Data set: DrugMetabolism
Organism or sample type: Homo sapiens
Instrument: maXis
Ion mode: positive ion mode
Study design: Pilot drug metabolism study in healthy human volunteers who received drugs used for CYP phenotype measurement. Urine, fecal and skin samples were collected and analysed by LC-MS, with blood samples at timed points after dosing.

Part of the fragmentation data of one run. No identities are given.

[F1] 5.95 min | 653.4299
(153.123, 6)  (159.001, 6)  (165.109, 7)  (170.995, 6)  (256.105, 6)  (281.250, 7)  (284.086, 7)  (299.253, 7)  (341.162, 8)  (373.198, 21)  (374.000, 6)  (376.189, 9)  (388.201, 7)  (389.174, 14)  (391.197, 100)  (391.301, 7)  (392.205, 7)  (393.195, 30)  (494.370, 6)  (541.471, 6)  (651.417, 8)  (653.426, 42)

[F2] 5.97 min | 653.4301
(203.026, 15)  (207.062, 10)  (245.226, 8)  (249.042, 7)  (283.082, 7)  (287.095, 8)  (299.254, 13)  (341.013, 7)  (371.168, 20)  (373.188, 20)  (374.177, 13)  (375.178, 8)  (376.187, 10)  (389.183, 15)  (391.197, 100)  (392.199, 31)  (393.189, 46)  (394.197, 17)  (395.193, 20)  (409.210, 8)  (533.422, 7)  (653.430, 54)

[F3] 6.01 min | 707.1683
(90.982, 8)  (163.146, 10)  (263.163, 8)  (283.049, 8)  (299.066, 10)  (330.159, 9)  (343.008, 8)  (356.057, 9)  (357.075, 8)  (362.072, 8)  (399.879, 9)  (427.029, 12)  (430.086, 8)  (445.118, 10)  (481.711, 9)  (514.692, 9)  (643.427, 13)  (646.416, 10)  (687.976, 8)  (705.434, 10)  (705.511, 10)  (707.162, 100)

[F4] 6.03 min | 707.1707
(223.063, 3)  (227.037, 3)  (283.046, 2)  (286.021, 3)  (355.068, 6)  (356.070, 2)  (357.070, 2)  (360.031, 3)  (371.100, 4)  (372.097, 3)  (373.100, 7)  (430.091, 3)  (431.094, 2)  (432.096, 3)  (446.136, 2)  (447.124, 2)  (449.122, 3)  (646.441, 3)  (676.406, 3)  (691.466, 2)  (703.565, 3)  (707.166, 100)

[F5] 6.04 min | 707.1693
(82.946, 2)  (177.103, 2)  (223.062, 4)  (225.053, 1)  (226.052, 2)  (281.055, 2)  (285.010, 2)  (297.083, 2)  (298.085, 2)  (325.987, 1)  (326.986, 1)  (341.016, 2)  (355.067, 3)  (356.072, 3)  (358.070, 1)  (361.024, 1)  (371.106, 5)  (373.100, 5)  (374.099, 5)  (431.082, 2)  (445.117, 1)  (707.170, 100)

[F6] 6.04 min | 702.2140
(184.075, 13)  (223.064, 34)  (281.052, 35)  (285.007, 18)  (297.082, 31)  (298.081, 11)  (299.065, 18)  (355.070, 100)  (356.065, 15)  (357.067, 19)  (358.064, 12)  (359.028, 56)  (371.101, 62)  (372.100, 19)  (429.087, 31)  (431.092, 18)  (445.124, 33)  (446.134, 12)  (447.109, 12)  (559.522, 16)  (663.451, 35)  (664.454, 14)

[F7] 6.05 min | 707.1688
(266.976, 3)  (279.233, 3)  (291.092, 2)  (297.086, 3)  (299.071, 4)  (301.057, 9)  (355.074, 4)  (357.065, 4)  (359.046, 4)  (360.047, 3)  (361.023, 7)  (371.106, 3)  (372.106, 4)  (373.099, 9)  (445.122, 5)  (446.121, 3)  (474.302, 3)  (646.423, 3)  (663.471, 3)  (705.447, 3)  (705.530, 3)  (707.165, 100)

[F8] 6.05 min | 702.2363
(152.069, 14)  (167.058, 16)  (223.063, 26)  (224.066, 23)  (267.001, 31)  (284.815, 15)  (285.014, 14)  (299.061, 37)  (324.988, 13)  (355.068, 100)  (359.033, 27)  (360.034, 18)  (371.101, 73)  (372.103, 36)  (373.098, 17)  (429.083, 30)  (445.123, 43)  (642.484, 17)  (644.571, 16)  (663.444, 38)  (664.456, 29)  (669.484, 15)

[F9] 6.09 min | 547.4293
(149.023, 51)  (153.085, 33)  (228.199, 37)  (229.198, 47)  (235.057, 33)  (247.144, 36)  (283.277, 41)  (295.214, 38)  (297.250, 30)  (298.344, 51)  (318.336, 30)  (338.343, 39)  (339.305, 54)  (364.976, 34)  (375.347, 31)  (406.328, 43)  (483.348, 32)  (509.349, 36)  (533.459, 33)  (545.273, 31)  (545.360, 49)  (545.405, 100)

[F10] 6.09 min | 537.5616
(115.961, 2)  (140.065, 2)  (239.240, 2)  (254.246, 3)  (259.713, 2)  (281.296, 31)  (282.237, 2)  (282.280, 100)  (283.282, 33)  (288.889, 2)  (299.306, 57)  (299.730, 2)  (300.308, 12)  (301.314, 3)  (323.989, 2)  (364.366, 2)  (392.283, 2)  (461.085, 2)  (471.790, 2)  (519.526, 3)  (520.537, 2)  (535.331, 2)

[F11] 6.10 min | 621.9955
(107.965, 4)  (226.919, 5)  (269.934, 8)  (274.933, 7)  (292.922, 5)  (331.953, 10)  (334.937, 5)  (337.236, 5)  (339.252, 32)  (340.252, 11)  (351.957, 5)  (393.974, 10)  (413.968, 7)  (475.994, 11)  (477.993, 18)  (540.007, 37)  (541.009, 11)  (558.019, 9)  (560.523, 5)  (618.477, 6)  (619.489, 100)  (620.495, 32)

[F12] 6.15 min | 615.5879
(160.914, 10)  (179.141, 9)  (184.893, 8)  (187.003, 7)  (227.065, 8)  (271.108, 8)  (309.124, 9)  (317.214, 8)  (338.232, 9)  (339.246, 22)  (341.223, 12)  (358.773, 8)  (361.223, 13)  (449.393, 8)  (463.217, 9)  (527.968, 9)  (535.314, 8)  (537.339, 9)  (559.525, 26)  (572.905, 8)  (613.556, 10)  (615.579, 100)

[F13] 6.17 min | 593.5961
(121.100, 11)  (137.057, 11)  (195.208, 10)  (209.191, 10)  (211.099, 11)  (260.812, 10)  (279.231, 10)  (309.322, 10)  (309.359, 11)  (310.312, 100)  (311.312, 13)  (319.226, 11)  (327.338, 27)  (337.235, 18)  (343.219, 11)  (452.867, 12)  (458.053, 11)  (464.707, 11)  (533.519, 13)  (553.370, 13)  (591.458, 85)  (591.575, 10)

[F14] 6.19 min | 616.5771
(233.073, 27)  (237.223, 28)  (252.994, 23)  (268.986, 32)  (281.244, 26)  (289.912, 25)  (292.912, 29)  (303.819, 26)  (322.937, 25)  (337.246, 30)  (339.239, 51)  (393.966, 24)  (414.926, 22)  (449.368, 25)  (455.992, 36)  (540.004, 69)  (559.504, 44)  (559.531, 50)  (561.508, 23)  (607.329, 23)  (614.451, 26)  (616.581, 100)

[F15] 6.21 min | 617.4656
(149.952, 14)  (229.923, 12)  (243.936, 10)  (269.938, 9)  (274.929, 9)  (289.941, 14)  (321.240, 19)  (331.944, 9)  (337.161, 17)  (339.251, 52)  (340.263, 9)  (341.205, 15)  (413.980, 20)  (475.988, 11)  (477.996, 10)  (540.007, 77)  (558.010, 14)  (583.437, 10)  (615.462, 11)  (615.497, 10)  (615.578, 100)  (617.471, 73)

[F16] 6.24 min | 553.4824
(80.946, 8)  (169.075, 4)  (216.922, 4)  (218.960, 5)  (280.266, 5)  (295.278, 4)  (296.260, 6)  (298.352, 5)  (355.011, 4)  (384.197, 5)  (478.676, 4)  (489.458, 5)  (490.472, 6)  (517.467, 6)  (520.432, 4)  (536.476, 8)  (537.476, 6)  (542.177, 6)  (550.579, 8)  (550.631, 100)  (551.354, 6)  (551.637, 51)

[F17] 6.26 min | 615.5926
(140.152, 34)  (159.114, 35)  (258.989, 40)  (279.229, 36)  (313.204, 33)  (319.218, 39)  (337.150, 30)  (337.245, 100)  (339.248, 38)  (341.208, 62)  (415.187, 35)  (422.885, 37)  (438.195, 45)  (461.214, 38)  (488.749, 47)  (496.388, 34)  (555.387, 43)  (559.517, 35)  (560.514, 31)  (561.537, 33)  (612.930, 38)  (613.427, 64)

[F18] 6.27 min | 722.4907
(251.952, 2)  (327.229, 2)  (397.391, 2)  (409.267, 3)  (439.198, 2)  (495.266, 4)  (496.260, 2)  (497.261, 2)  (551.333, 2)  (565.128, 2)  (584.930, 2)  (607.407, 10)  (608.394, 6)  (663.457, 16)  (664.455, 8)  (665.447, 2)  (665.497, 2)  (685.435, 100)  (686.436, 24)  (686.513, 2)  (687.445, 4)  (719.460, 3)

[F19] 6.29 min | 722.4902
(80.947, 3)  (184.073, 2)  (230.155, 3)  (439.207, 3)  (440.209, 3)  (495.273, 8)  (496.272, 2)  (532.321, 2)  (551.334, 4)  (552.329, 2)  (553.320, 2)  (607.386, 7)  (608.381, 2)  (609.388, 2)  (663.453, 17)  (664.456, 10)  (665.454, 4)  (685.434, 100)  (686.439, 30)  (687.418, 3)  (703.454, 3)  (719.574, 2)

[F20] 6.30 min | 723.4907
(162.904, 1)  (319.194, 2)  (369.794, 2)  (383.141, 3)  (495.261, 1)  (551.334, 3)  (607.397, 10)  (608.395, 8)  (616.755, 1)  (637.558, 1)  (663.455, 18)  (664.448, 4)  (665.473, 4)  (684.934, 2)  (685.355, 4)  (685.436, 100)  (685.578, 2)  (685.637, 2)  (685.788, 2)  (686.441, 30)  (687.447, 4)  (709.619, 2)

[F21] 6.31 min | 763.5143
(101.070, 100)  (102.079, 11)  (158.960, 8)  (184.074, 74)  (185.079, 7)  (199.000, 9)  (217.056, 7)  (260.816, 12)  (392.157, 8)  (435.898, 8)  (442.811, 7)  (532.961, 7)  (552.302, 8)  (573.631, 7)  (620.517, 7)  (637.010, 7)  (665.336, 7)  (667.314, 7)  (731.487, 9)  (760.583, 7)  (761.497, 8)  (761.547, 8)

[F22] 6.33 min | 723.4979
(284.811, 2)  (341.209, 2)  (393.193, 1)  (418.023, 1)  (439.197, 2)  (441.329, 1)  (495.268, 2)  (496.275, 2)  (551.324, 6)  (552.332, 2)  (581.608, 1)  (591.823, 1)  (607.388, 5)  (608.394, 2)  (663.448, 13)  (664.454, 2)  (665.374, 1)  (665.477, 2)  (685.435, 100)  (685.634, 2)  (686.434, 27)  (687.442, 5)

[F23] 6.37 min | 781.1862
(184.072, 37)  (185.078, 4)  (223.064, 5)  (224.058, 4)  (258.816, 6)  (297.074, 5)  (299.063, 7)  (339.806, 4)  (355.063, 4)  (356.068, 4)  (372.104, 14)  (390.763, 4)  (431.093, 6)  (447.122, 5)  (504.106, 4)  (619.544, 5)  (645.451, 4)  (656.341, 4)  (693.377, 4)  (739.390, 4)  (779.610, 7)  (781.190, 100)

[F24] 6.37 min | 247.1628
(90.984, 5)  (107.966, 9)  (120.002, 6)  (124.086, 100)  (125.089, 15)  (165.113, 6)  (207.136, 5)  (247.167, 21)

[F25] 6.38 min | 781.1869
(184.075, 10)  (223.061, 5)  (224.062, 3)  (282.055, 3)  (299.061, 5)  (300.066, 3)  (301.055, 3)  (322.127, 2)  (355.074, 10)  (356.071, 7)  (357.077, 6)  (358.071, 3)  (360.024, 3)  (371.099, 12)  (372.102, 10)  (373.108, 6)  (430.090, 4)  (431.090, 8)  (445.120, 5)  (447.118, 3)  (504.106, 3)  (781.187, 100)

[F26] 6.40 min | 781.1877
(184.073, 28)  (282.057, 5)  (297.086, 5)  (299.066, 6)  (301.057, 5)  (355.064, 6)  (356.068, 6)  (357.064, 5)  (358.066, 4)  (371.103, 7)  (372.100, 12)  (373.097, 9)  (374.095, 4)  (374.121, 5)  (431.086, 6)  (432.074, 4)  (446.130, 6)  (447.121, 9)  (557.357, 4)  (618.893, 5)  (779.253, 5)  (781.184, 100)

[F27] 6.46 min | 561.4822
(111.116, 10)  (158.965, 7)  (163.011, 11)  (173.133, 12)  (203.179, 10)  (208.897, 8)  (217.199, 8)  (230.959, 8)  (233.741, 8)  (282.293, 12)  (288.859, 11)  (301.807, 9)  (310.312, 9)  (327.337, 8)  (360.951, 8)  (380.241, 10)  (391.117, 7)  (422.092, 7)  (463.378, 11)  (559.386, 18)  (559.520, 100)  (561.482, 14)

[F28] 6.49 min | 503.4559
(82.945, 11)  (107.965, 14)  (152.051, 11)  (160.112, 9)  (167.921, 13)  (184.884, 10)  (190.899, 10)  (213.020, 11)  (220.975, 9)  (301.210, 10)  (312.301, 9)  (331.967, 11)  (333.129, 13)  (364.855, 10)  (393.066, 9)  (410.803, 8)  (443.352, 9)  (477.222, 9)  (500.246, 8)  (501.351, 11)  (501.389, 13)  (503.461, 100)

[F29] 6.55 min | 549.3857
(80.945, 60)  (98.920, 67)  (132.987, 50)  (196.864, 88)  (247.989, 85)  (258.161, 100)  (268.978, 62)  (275.193, 50)  (311.315, 65)  (367.072, 67)  (378.791, 54)  (383.804, 75)  (419.164, 73)  (434.088, 71)  (457.215, 71)  (486.755, 83)  (489.060, 83)  (495.305, 58)  (513.414, 69)  (546.164, 52)  (546.506, 77)  (547.382, 79)

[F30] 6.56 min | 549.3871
(80.947, 51)  (187.893, 33)  (189.006, 41)  (206.897, 51)  (216.923, 95)  (246.996, 75)  (252.842, 42)  (264.848, 36)  (278.798, 38)  (298.341, 37)  (309.319, 36)  (355.160, 41)  (363.358, 47)  (387.051, 33)  (430.944, 50)  (460.730, 36)  (485.437, 47)  (507.131, 63)  (512.003, 61)  (517.469, 41)  (533.465, 39)  (549.388, 100)
